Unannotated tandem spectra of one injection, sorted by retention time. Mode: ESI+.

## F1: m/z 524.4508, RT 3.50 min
524.445:999 507.437:69 507.415:171 507.216:34 184.085:62 184.074:83 134.117:70 133.088:53

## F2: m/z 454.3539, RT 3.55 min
454.352:134 413.266:999 301.141:34 88.114:55

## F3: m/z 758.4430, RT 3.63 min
758.444:999 503.101:18 281.054:17 88.113:108

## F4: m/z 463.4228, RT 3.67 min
463.424:999 446.116:29 430.087:41 390.333:89 381.294:32 380.192:34 342.019:9 342.012:18 169.026:6 123.119:17 88.113:32

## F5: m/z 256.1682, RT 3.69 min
256.168:220 239.145:999 214.154:49 197.087:36 195.992:32 195.954:93 163.075:175 154.976:61 133.085:201 127.086:121 105.033:84 89.061:108 85.041:79

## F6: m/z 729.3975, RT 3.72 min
729.392:999 712.383:23 712.362:136 712.342:23 669.257:176 669.195:55 669.124:22 669.104:77 616.187:95 413.273:17 338.969:47 338.959:8 59.064:36

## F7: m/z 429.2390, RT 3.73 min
429.242:999 325.041:77 324.999:19 324.920:58 308.970:19 300.156:129 272.157:53 271.143:53 264.999:35 102.130:32 88.114:10

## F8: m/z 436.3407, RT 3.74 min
436.346:999 391.285:424 279.165:83 167.032:28 149.024:308

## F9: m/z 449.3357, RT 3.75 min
449.337:999 389.013:34 59.064:382

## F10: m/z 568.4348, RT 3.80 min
568.441:999 508.239:64 508.206:40 414.273:54 327.289:60 238.182:34 178.128:12 168.063:17 88.114:124 74.098:49

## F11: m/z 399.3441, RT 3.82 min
399.347:316 381.353:33 381.336:38 339.158:31 339.039:67 338.991:189 338.965:999 338.875:31 299.163:188 294.983:44 270.102:35 260.938:41 256.962:548 234.983:39 234.898:52 214.949:38 199.072:211 144.109:41 129.058:56 123.118:47 111.042:45 59.064:39

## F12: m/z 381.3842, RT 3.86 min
364.322:539 363.324:385 321.031:241 320.982:939 294.173:277 280.094:225 260.969:195 260.957:999 260.921:195 259.021:195 232.999:144 216.928:238 214.993:493 214.957:177 197.132:170 172.974:354 172.943:999 143.159:161 142.085:288 111.042:128 103.130:205 102.126:122 88.111:454 85.084:149 59.068:62

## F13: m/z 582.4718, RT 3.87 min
582.466:999 413.266:42 88.116:104

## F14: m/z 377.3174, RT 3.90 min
377.319:185 317.016:72 274.976:33 257.000:40 256.965:999 149.026:46 98.976:59

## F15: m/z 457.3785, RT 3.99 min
440.341:999 397.306:159 397.285:258 396.347:127 362.304:91 352.327:742 334.314:363 316.309:113 315.306:85 99.119:47 88.114:75

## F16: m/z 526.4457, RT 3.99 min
526.446:999 509.402:14 136.076:15 88.113:466

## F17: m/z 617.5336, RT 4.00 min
617.531:999 558.156:31 530.443:5 530.429:24 499.138:17 88.113:106

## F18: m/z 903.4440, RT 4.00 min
887.365:197 886.365:999 885.364:141 808.322:77 768.290:96 767.287:37 690.243:33

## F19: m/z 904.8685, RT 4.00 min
904.868:55 888.374:107 887.372:999 886.365:84 885.365:141 809.323:69 769.292:72 768.291:37

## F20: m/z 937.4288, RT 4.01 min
937.429:120 928.823:37 907.334:68 902.425:45 902.393:45 902.364:83 886.371:200 885.367:999 807.317:137 768.301:75 767.304:75 88.113:41

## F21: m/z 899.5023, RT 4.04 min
893.381:32 892.369:66 891.367:999 890.376:37 887.376:54

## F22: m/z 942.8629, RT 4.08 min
942.866:677 904.838:269 904.342:999 886.380:31 885.368:599 807.312:106 767.282:77 552.407:32 59.065:34

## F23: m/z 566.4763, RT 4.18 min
566.476:999 479.373:49 88.113:376

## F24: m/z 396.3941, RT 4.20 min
396.388:999 119.085:91 102.135:507 71.085:70 59.065:385

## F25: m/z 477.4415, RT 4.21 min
477.448:999 435.260:63 417.281:206 404.359:20 404.345:68 404.329:101 102.133:41 88.113:73 87.089:38

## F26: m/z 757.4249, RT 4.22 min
697.282:749 697.194:999 413.255:192 59.065:606

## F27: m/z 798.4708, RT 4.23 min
798.474:343 738.228:31 408.307:38 391.282:999 279.158:108 261.148:74 167.032:66 149.022:177

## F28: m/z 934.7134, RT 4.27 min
934.714:999 917.688:205 899.671:112 619.440:286 587.493:18 425.328:13 307.261:215

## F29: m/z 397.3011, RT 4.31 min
338.967:334 337.100:311 337.001:444 336.967:999 336.914:222 336.899:133 335.040:177 314.171:129 296.158:125 296.129:125 285.185:245 285.169:572 277.001:121 276.954:402 274.949:582 258.948:233 258.938:117 256.961:368 254.154:116 252.106:115 216.948:517 198.905:136 173.042:541 155.030:647 102.125:159 88.114:397 59.071:149 59.062:297

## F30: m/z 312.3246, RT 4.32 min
312.326:999 295.228:26 295.212:21 295.186:18 295.143:17 267.143:103 252.010:14 249.143:9 249.132:16 239.148:203 221.114:14 211.144:11 211.109:12 205.110:12 203.113:10 195.118:14 183.100:291 165.088:38 149.026:12 133.085:60 121.065:57 89.061:25 84.083:10 73.030:79 57.072:32

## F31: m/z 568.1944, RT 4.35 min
549.871:87 519.133:999 519.112:85 507.860:420 445.962:79 445.825:79 429.087:77 415.032:152 399.927:298 399.351:895 399.327:75 381.331:218 371.097:773 362.795:71 355.075:650 341.006:482 297.080:402 281.045:969 266.994:213 237.079:230 223.059:223 207.030:54 147.061:45

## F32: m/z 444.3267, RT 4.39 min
427.305:999 427.280:55 399.257:159 399.213:132 383.993:78 315.181:746 235.976:122 233.185:101 217.969:200 177.102:44 175.915:158 165.094:94 133.084:80 121.064:128 89.061:31 88.117:50 73.032:85

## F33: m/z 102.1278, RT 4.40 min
102.130:999 74.099:10 60.084:250 60.047:212 59.904:13 58.067:15 57.073:13

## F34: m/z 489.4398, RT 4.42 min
489.439:999 472.345:97 472.315:23 429.363:7 429.332:109 426.911:29 416.356:131 416.332:19 388.211:21 360.213:13 360.197:13 350.303:79 348.282:20 317.118:42 317.103:92 204.974:34 123.118:40 99.091:14

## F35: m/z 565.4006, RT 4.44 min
565.403:999 505.239:86 505.202:86 461.285:82 335.225:53 283.205:65 187.148:39 185.134:39 159.119:12 147.077:46 137.092:34

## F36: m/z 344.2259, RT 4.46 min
344.228:148 327.204:173 327.076:999 327.007:653 251.051:34 251.003:324 229.100:32 215.024:91 174.991:299 168.055:60 98.986:469 89.063:35

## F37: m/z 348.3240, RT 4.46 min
348.327:999 331.231:103 331.001:998 288.038:77 265.111:55 254.992:115 252.994:391 184.002:77 177.004:45 176.986:282 174.991:120 142.091:41 113.064:189 112.075:36 98.987:497

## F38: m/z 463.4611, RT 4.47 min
463.463:999 446.114:28 445.373:98 445.204:9 428.278:9 428.251:149 390.375:132 364.357:49 341.021:33 324.338:32 307.291:65 247.069:10 179.005:12 149.054:5 123.120:36 100.110:15 88.115:27 69.069:6 59.066:7

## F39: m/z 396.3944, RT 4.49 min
396.395:999 338.334:40 292.263:84 172.040:43 117.069:24 59.062:711

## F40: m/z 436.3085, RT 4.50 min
391.284:342 376.287:999 374.270:81 370.250:40 352.258:52 338.237:38 320.217:37 292.199:36 279.167:35 278.172:58 261.141:34 167.041:45 149.021:193

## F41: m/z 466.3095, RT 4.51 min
466.310:999 371.235:366 293.192:350 119.087:27 119.080:153 102.129:50

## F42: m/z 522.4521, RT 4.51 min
522.446:997 462.328:87 462.311:261 416.284:165 361.332:999 165.088:52 132.141:93 132.134:269 88.113:780

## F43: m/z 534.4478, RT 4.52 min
534.450:589 474.236:999 439.126:320 411.087:413 397.037:761 361.318:291 351.261:573 153.057:126 144.120:61 143.157:244 143.120:305 135.078:237 100.112:204

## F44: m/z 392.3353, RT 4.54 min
280.162:61 279.158:39 168.038:58 167.033:115 150.026:504 149.023:999 71.088:32

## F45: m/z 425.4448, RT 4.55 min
408.355:47 408.321:36 407.278:54 338.216:49 240.151:120 239.147:92 133.085:31 102.130:31 88.113:999 88.077:67 59.064:70

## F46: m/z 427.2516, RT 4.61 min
427.251:999 367.018:30 366.931:22 366.864:37 348.926:22 344.982:58 344.889:33 339.042:57 339.002:29 337.861:43 323.023:21 323.009:21 322.949:35 322.876:35 315.168:21 306.948:75 304.883:20 278.986:20 278.901:20 262.983:63 261.080:25 261.056:19 247.066:101 239.128:30 178.997:138 169.910:15 164.984:103 88.115:22

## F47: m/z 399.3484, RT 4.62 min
399.344:999 338.969:995 299.152:220 256.966:561 101.098:32 73.032:109

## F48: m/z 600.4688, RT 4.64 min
600.468:999 415.248:307 177.114:97 133.091:23

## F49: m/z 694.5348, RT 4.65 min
694.539:261 579.533:999 503.458:67

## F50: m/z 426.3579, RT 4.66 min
426.355:999 409.358:165 409.324:82 366.012:39 305.949:62 265.174:66 149.134:75 143.100:24 102.130:82 100.113:464 88.113:636

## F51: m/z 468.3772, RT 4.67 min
451.363:203 433.406:127 410.341:114 410.316:999 381.243:51 283.175:673 195.128:49 151.077:85 133.090:88 89.062:33 88.112:41 59.064:107

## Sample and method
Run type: pooled QC
Method: QTOF positive mode
Study: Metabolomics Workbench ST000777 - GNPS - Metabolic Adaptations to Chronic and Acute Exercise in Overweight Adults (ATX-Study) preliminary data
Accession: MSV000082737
